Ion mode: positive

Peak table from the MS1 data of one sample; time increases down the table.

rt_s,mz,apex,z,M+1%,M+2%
4,357.080,3.6e3,-,-,-
5,230.889,3.5e3,-,-,-
6,259.977,1.9e3,-,-,-
7,220.166,3.0e3,1,16,-
8,231.910,4.1e3,-,-,-
9,218.151,1.1e4,-,-,-
9,232.927,6.9e3,-,-,-
10,255.000,4.5e3,-,-,-
10,271.916,3.9e3,-,-,-
11,278.939,2.1e3,-,-,-
11,216.089,2.5e3,-,-,-
11,255.003,4.0e3,-,-,-
11,291.968,3.4e3,-,-,-
13,218.154,1.1e4,-,-,-
13,177.955,3.3e3,-,-,-
13,220.169,3.1e3,-,-,-
13,282.907,2.7e3,-,-,-
13,216.086,2.6e3,-,-,-
14,307.913,2.4e3,-,-,-
14,258.979,2.4e3,-,-,-
14,220.166,2.8e3,-,-,-
15,291.964,3.4e3,-,-,-
15,301.080,2.1e3,-,-,-
15,259.977,2.1e3,-,-,-
16,98.962,7.0e3,-,-,-
16,156.990,5.7e3,-,-,-
16,115.965,3.1e3,-,-,-
16,149.951,2.1e3,-,-,-
16,230.889,4.7e3,-,-,-
16,100.957,2.7e3,-,-,-
16,297.928,2.0e3,-,-,-
17,255.000,4.3e3,-,-,-
17,289.491,3.3e3,-,-,-
17,295.123,2.4e3,-,-,-
17,248.091,2.2e3,-,-,-
17,203.226,4.8e3,1,17,-
17,146.167,1.1e4,1,8,-
17,129.138,7.7e3,-,-,-
17,313.168,2.1e3,3,57,-
18,245.234,6.4e3,-,-,-
